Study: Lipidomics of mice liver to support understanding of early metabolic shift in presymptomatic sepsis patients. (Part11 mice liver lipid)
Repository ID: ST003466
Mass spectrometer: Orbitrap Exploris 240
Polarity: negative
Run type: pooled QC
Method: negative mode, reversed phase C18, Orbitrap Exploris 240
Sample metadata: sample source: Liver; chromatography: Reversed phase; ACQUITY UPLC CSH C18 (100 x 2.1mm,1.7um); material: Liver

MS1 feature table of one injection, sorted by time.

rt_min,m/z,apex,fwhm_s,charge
8.32,892.085,4.6e5,9,-
8.32,894.084,4.3e5,9,1
8.32,899.565,3.8e5,9,-
8.32,568.494,3.5e5,8,1
8.32,1054.153,3.1e5,18,1
8.32,1083.157,1.7e5,24,-
8.32,884.053,1.6e5,7,1
8.33,843.166,2.4e5,7,1
8.33,903.111,2.0e5,3,1
8.34,1007.151,3.9e5,11,1
8.34,963.120,2.7e5,8,1
8.35,900.568,1.8e5,10,-
8.36,929.132,3.7e5,9,1
8.37,893.156,1.4e6,14,1
8.37,931.138,4.3e5,14,1
8.41,776.523,1.1e6,9,1
8.41,932.152,2.3e5,11,-
8.42,934.129,2.2e5,14,-
8.42,812.544,2.0e5,9,1
8.43,803.196,3.4e5,9,1
8.43,817.579,3.1e5,11,-
8.43,877.501,2.1e5,11,1
8.44,840.575,1.1e6,10,1
8.44,817.157,9.0e5,10,1
8.44,727.108,4.9e5,10,1
8.44,853.134,1.9e5,13,1
8.44,1068.426,1.6e5,10,-
8.44,902.496,1.5e5,10,1
8.45,808.510,1.5e6,11,1
8.45,790.537,4.4e5,8,1
8.45,798.482,2.7e5,10,-
8.45,838.491,2.5e5,9,1
8.45,824.484,1.6e5,11,-
8.45,825.497,1.5e5,11,-
8.46,854.591,1.2e6,14,1
8.46,938.468,4.9e5,11,1
8.46,876.498,4.4e5,11,-
8.46,1000.439,1.8e5,12,1
8.47,870.481,8.8e5,11,1
8.47,816.576,6.0e5,11,-
8.47,944.485,1.4e5,10,1
8.48,863.162,4.1e5,7,1
8.48,1006.455,2.4e5,10,-
8.48,773.532,2.1e5,13,1
8.48,863.075,1.5e5,8,-
8.48,860.468,1.5e5,11,1
8.49,1097.086,8.1e5,9,1
8.49,953.123,7.9e5,8,-
8.49,954.123,7.6e5,7,1
8.49,935.115,3.7e5,13,1
8.49,1027.161,1.8e5,9,-
8.49,981.117,1.7e5,7,1
8.52,772.528,4.1e5,11,-
8.58,242.943,4.2e5,46,-
8.63,304.914,8.4e5,73,-
8.63,1023.092,2.6e5,16,1
8.63,310.931,2.1e5,42,-
8.63,372.901,2.0e5,44,-
8.64,812.581,2.8e5,11,1
8.64,440.889,2.6e5,43,-
8.64,378.918,1.7e5,42,-
8.65,1107.980,3.4e5,15,1
8.65,1026.075,2.9e5,11,1
8.65,1105.982,2.3e5,15,1
8.65,843.167,2.0e5,15,-
8.65,1051.151,1.8e5,3,-
8.65,1037.093,1.7e5,3,1
8.67,288.936,2.6e5,48,-
8.67,508.876,1.6e5,30,-
8.68,1007.145,6.2e5,11,1
8.68,878.591,2.6e5,11,1
8.68,801.126,2.0e5,10,-
8.68,832.511,2.0e5,16,1
8.69,1125.208,1.6e5,9,1
8.71,752.523,1.6e5,10,1
8.72,844.168,1.4e5,15,1
8.73,802.127,1.6e5,11,-
8.74,869.165,3.6e5,10,1
8.74,833.189,1.7e5,11,-
8.74,834.190,1.4e5,10,-
8.76,219.845,4.8e5,41,-
8.76,207.837,2.8e5,31,-
8.76,215.868,2.2e5,19,-
8.76,217.866,1.5e5,13,-
8.77,205.840,2.3e5,28,-
8.80,816.576,1.4e6,11,1
8.80,884.563,1.9e5,11,1
8.83,838.596,3.2e5,12,1
8.86,221.842,3.2e5,42,-
8.87,887.565,2.7e5,10,1
8.91,1257.997,2.0e5,8,1
8.91,929.132,1.7e5,9,1
8.91,1123.103,1.6e5,9,1
8.94,1247.102,4.6e5,11,1
8.94,790.499,2.5e5,9,1
8.94,1199.120,2.3e5,9,1
8.94,931.130,1.8e5,9,-
8.94,803.104,1.7e5,7,-
8.95,1013.088,4.6e5,10,1
8.95,995.077,4.1e5,11,-
8.95,1131.133,3.4e5,10,1
8.95,893.153,2.7e5,11,-
8.95,804.106,1.7e5,7,1
8.95,852.470,1.6e5,8,1
8.95,1148.125,1.5e5,10,1
8.96,854.591,6.7e5,10,1
8.96,996.081,4.6e5,11,-
8.96,894.155,2.7e5,9,1
8.99,775.597,5.5e5,9,1
8.99,997.082,4.4e5,14,1
8.99,930.554,3.4e5,12,-
8.99,954.227,2.4e5,12,-
8.99,1030.538,1.6e5,11,1
8.99,1004.537,1.4e5,10,-
9.00,951.233,4.8e5,12,1
9.00,1066.512,1.7e5,9,1
9.00,1145.527,1.5e5,13,-
9.00,1082.554,1.5e5,13,-
9.01,868.562,7.0e5,10,1
9.01,1014.566,5.8e5,12,-
9.01,936.550,3.0e5,11,-
9.01,981.114,2.7e5,9,-
9.01,895.582,2.7e5,10,1
9.01,1138.508,2.3e5,12,-
9.01,992.571,1.9e5,10,1
9.01,1075.165,1.6e5,12,-
9.01,1097.086,1.4e5,9,-
9.03,1008.549,1.1e6,11,1
9.03,947.180,9.0e5,11,1
9.03,970.203,6.6e5,12,1
9.03,1076.537,6.6e5,11,1
9.03,313.078,6.3e5,12,1
9.03,889.196,6.1e5,8,1
9.03,655.068,4.7e5,8,-
9.03,863.162,4.1e5,8,-
9.03,745.116,4.0e5,6,1
9.03,1009.123,3.4e5,10,1
9.03,507.121,2.7e5,8,1
9.03,962.553,2.3e5,12,1
9.03,669.140,1.8e5,8,-
9.03,1012.570,1.5e5,9,1
9.04,943.184,1.4e6,10,1
9.04,202.079,1.0e6,10,1
9.04,977.171,8.3e5,10,1
9.04,1006.122,7.1e5,10,1
9.04,461.116,5.4e5,8,1
9.04,203.087,2.5e5,10,-
9.04,983.115,2.4e5,8,1
9.04,657.067,2.3e5,6,1
9.04,931.557,2.3e5,10,1
9.04,998.526,2.0e5,12,-
9.04,936.112,1.9e5,8,1
9.04,1206.494,1.7e5,12,-
9.04,595.099,1.7e5,10,-
9.04,1139.154,1.4e5,11,1
9.05,933.204,3.8e5,8,1
9.05,870.562,3.1e5,11,-
9.05,1144.525,2.7e5,12,-
9.05,937.554,1.9e5,10,1
9.06,946.182,9.6e5,10,-
9.06,1071.167,4.1e5,12,-
9.06,667.141,3.2e5,9,1
9.06,864.163,3.1e5,7,1
9.06,1015.570,3.1e5,12,-
9.06,656.068,3.0e5,8,-
9.07,953.122,9.9e5,11,1
9.07,982.116,2.6e5,8,-
9.07,935.112,1.8e5,10,-
9.08,752.523,1.5e6,9,1
9.08,1008.122,5.2e5,11,-
9.08,801.126,3.6e5,9,1
9.08,820.511,1.5e5,10,1
9.09,748.528,7.4e5,15,1
9.09,1072.168,3.7e5,13,1
9.09,790.539,2.6e5,11,1
9.09,999.085,2.2e5,12,-
9.09,271.007,1.6e5,45,-
9.09,1113.136,1.5e5,12,-
9.10,766.539,7.4e5,11,-
9.10,215.868,1.9e5,19,-
9.10,239.949,1.7e5,9,-
9.12,846.547,4.4e5,11,-
9.13,767.542,3.9e5,10,-
9.13,908.518,2.2e5,11,1
9.13,607.328,1.8e5,44,-
9.15,904.607,4.2e5,10,1
9.15,768.535,1.8e5,11,1
9.16,847.551,2.1e5,11,1
9.16,1114.137,1.5e5,12,1
9.19,207.837,2.0e5,18,-
9.19,235.926,1.7e5,71,-
9.21,205.840,2.0e5,20,-
9.23,1037.120,2.3e5,9,1
9.25,378.918,1.4e5,19,-
9.30,221.842,2.6e5,19,-
9.32,341.049,4.4e5,73,-
9.32,790.539,3.1e5,10,1
9.33,252.997,2.5e5,35,-
9.35,346.018,4.4e5,36,-
9.35,204.974,2.2e5,71,-
9.35,228.960,2.1e5,73,-
9.35,254.957,1.4e5,67,-
9.36,299.002,6.9e5,41,-
9.36,854.591,4.3e5,11,1
9.37,210.950,1.5e6,47,-
9.37,494.245,2.7e5,31,-
9.38,878.215,2.5e5,9,-
9.39,1199.121,2.0e5,9,1
9.40,698.512,1.6e5,10,1
9.42,874.569,4.7e5,14,-
9.42,888.537,3.3e5,12,1
9.42,877.214,2.6e5,8,-
9.42,808.587,2.0e5,12,-
9.42,1013.090,1.6e5,8,-
9.43,862.534,4.5e5,14,-
9.43,1132.135,1.5e5,8,1
9.43,1102.252,1.4e5,9,-
9.44,794.547,1.1e6,14,1
9.44,1003.524,4.9e5,14,-
9.44,728.523,4.8e5,10,-
9.44,1064.491,3.1e5,14,-
9.44,918.555,3.0e5,13,1
9.44,995.077,2.6e5,10,-
9.44,879.214,2.0e5,12,-
9.44,1133.482,1.7e5,13,-
9.44,993.498,1.7e5,11,-
9.44,203.082,1.5e5,24,-
9.45,924.509,2.8e5,14,1
9.45,747.116,2.5e5,11,1
9.45,913.203,1.8e5,11,-
9.45,864.534,1.8e5,14,-
9.45,966.550,1.7e5,12,-
9.47,956.523,2.2e5,15,-
9.47,744.553,1.6e5,10,1
9.47,891.250,1.6e5,8,-
9.47,1018.494,1.6e5,15,-
9.47,842.591,1.4e5,12,-
9.48,1002.520,1.0e6,15,-
9.48,856.538,5.6e5,13,1
9.48,821.565,4.0e5,14,1
9.48,937.211,2.6e5,10,1
9.49,965.210,1.2e6,11,1
9.49,202.079,1.2e6,29,-
9.49,940.549,9.7e5,15,1
9.49,655.068,5.1e5,10,1
9.49,745.115,4.9e5,10,1
9.49,912.204,4.2e5,11,-
9.49,1070.507,3.9e5,14,1
9.49,889.251,3.2e5,9,-
9.49,975.264,3.0e5,10,1
9.49,1132.479,2.7e5,15,-
9.49,992.493,2.6e5,13,-
9.49,863.537,2.3e5,13,-
9.49,1014.193,2.1e5,7,1
9.49,1019.504,1.7e5,10,-
9.49,804.652,1.7e5,13,-
9.49,1004.526,1.7e5,18,-
9.49,1044.174,1.6e5,9,1
9.49,940.490,1.6e5,12,1
9.49,1200.467,1.5e5,16,1
9.49,995.501,1.5e5,14,-
9.49,389.076,1.4e5,10,-
9.50,982.132,1.3e6,10,1
9.50,1006.124,1.3e6,10,-
9.50,980.134,1.2e6,8,1
9.50,1008.123,1.1e6,11,1
9.50,990.166,1.0e6,8,1
9.50,891.193,6.6e5,12,1
9.50,203.087,3.1e5,29,-
9.50,1005.220,2.7e5,10,1
9.50,729.526,2.2e5,11,1
9.50,1065.495,1.5e5,16,-
9.51,933.215,9.4e5,11,1
9.51,889.197,9.0e5,12,-
9.51,866.162,2.9e5,9,-
9.51,667.140,1.9e5,11,-
9.51,930.521,1.8e5,16,1
9.51,1004.218,1.7e5,10,-
9.52,921.150,1.3e6,12,1
9.52,875.145,8.4e5,12,-
9.52,863.163,8.0e5,9,1
9.52,1012.194,3.4e5,10,1
9.52,890.251,2.2e5,11,-
9.52,201.071,1.7e5,28,-
9.52,1138.497,1.6e5,19,1
9.53,1007.125,1.0e6,10,-
9.53,849.111,2.5e5,8,1
9.54,972.106,9.6e5,10,1
9.54,890.198,8.3e5,10,-
9.54,876.145,7.9e5,12,1
9.54,970.108,7.6e5,10,1
9.54,996.090,5.3e5,14,1
9.54,1032.119,1.7e5,6,1
9.54,913.120,1.5e5,10,-
9.54,867.160,1.4e5,10,-
9.55,1011.194,4.1e5,11,-
9.55,962.083,2.6e5,7,1
9.55,1081.145,1.9e5,9,1
9.55,985.133,1.8e5,11,-
9.56,970.203,7.4e5,10,1
9.56,963.120,2.0e5,10,1
9.57,1019.201,3.1e5,8,-
9.57,1038.120,2.5e5,14,-
9.57,1051.192,2.5e5,6,1
9.57,960.078,1.7e5,7,-
9.57,1080.143,1.5e5,7,-
9.58,1017.202,2.7e5,8,1
9.58,440.889,2.1e5,9,-
9.60,1095.219,4.3e5,9,1
9.61,1020.200,2.3e5,7,-
9.61,219.845,2.1e5,9,-
9.62,766.539,3.4e5,11,1
9.63,595.100,8.1e5,12,1
9.63,981.225,7.0e5,12,1
9.63,802.127,6.2e5,12,-
9.64,801.126,7.3e5,12,-
9.64,579.070,1.6e5,14,1
9.65,968.571,2.7e5,12,-
9.65,1182.493,1.5e5,12,-
9.66,652.473,4.8e5,8,1
9.66,671.398,3.1e5,8,1
9.66,661.370,1.8e5,10,1
9.67,599.500,8.2e5,8,1
9.67,1120.524,2.3e5,17,1
9.68,984.549,1.2e6,14,-
9.68,1052.536,4.9e5,16,-
9.68,988.484,4.6e5,15,-
9.68,906.556,4.2e5,14,1
9.68,845.566,4.0e5,13,1
9.68,953.231,2.9e5,9,-
9.68,888.504,2.8e5,12,1
9.68,1030.159,2.0e5,20,1
9.68,974.523,1.8e5,16,-
9.68,1050.455,1.7e5,14,-
9.69,681.427,2.4e5,9,-
9.69,904.519,1.9e5,14,1
9.69,938.183,1.7e5,10,1
9.69,791.143,1.6e5,10,-
9.70,1015.088,1.3e6,8,1
9.70,1014.089,1.3e6,8,-
9.70,1013.089,1.2e6,8,-
9.70,743.138,7.8e5,10,1
9.70,877.214,4.9e5,9,1
9.70,997.077,4.7e5,10,1
9.70,912.549,2.7e5,15,-
9.70,927.517,2.6e5,14,-
9.70,789.144,2.4e5,10,-
9.70,952.513,2.3e5,10,1
9.70,491.359,2.0e5,12,-
9.70,1133.133,1.7e5,11,-
9.70,371.066,1.6e5,8,-
9.70,969.574,1.5e5,14,-
9.70,910.482,1.5e5,15,-
9.72,920.496,1.0e6,12,-
9.72,844.562,6.7e5,14,-
9.72,297.047,6.3e5,10,1
9.72,996.078,4.6e5,12,-
9.72,995.077,4.5e5,10,-
9.72,938.553,2.8e5,13,1
9.72,1131.134,2.1e5,11,-
9.72,954.231,1.4e5,12,1
9.73,593.122,7.5e5,9,1
9.73,985.552,6.8e5,14,-
9.73,507.121,4.5e5,10,1
9.73,951.233,3.3e5,12,1
9.73,1053.539,3.3e5,16,-
9.73,991.569,3.0e5,15,-
9.73,968.175,2.5e5,14,-
9.73,874.501,2.1e5,12,-
9.73,880.214,1.9e5,9,1
9.73,653.088,1.7e5,8,1
9.73,879.126,1.6e5,7,-
9.73,1104.138,1.5e5,8,1
9.74,893.153,1.2e6,23,-
9.74,461.116,9.5e5,12,1
9.74,683.172,1.6e5,8,1
9.74,1016.567,1.5e5,14,1
9.75,445.085,2.5e5,10,1
9.75,790.145,1.8e5,10,-
9.75,1050.151,1.7e5,10,1
9.76,921.500,5.6e5,13,-
9.76,990.566,4.8e5,16,-
9.76,871.581,2.6e5,15,-
9.76,986.554,2.4e5,14,-
9.76,969.173,2.3e5,11,1
9.76,877.130,2.0e5,7,-
9.76,249.978,1.9e5,12,-
9.76,1132.134,1.8e5,12,-
9.76,990.497,1.7e5,16,-
9.76,875.510,1.7e5,16,1
9.76,847.565,1.5e5,14,-
9.76,914.550,1.5e5,14,1
9.77,967.180,2.8e5,12,-
9.77,809.100,2.5e5,12,1
9.77,848.498,2.4e5,15,-
9.77,231.931,1.9e5,6,-
9.77,1114.507,1.8e5,15,-
9.78,926.514,4.4e5,15,-
9.78,988.567,1.4e5,11,-
9.79,994.072,2.8e5,8,-
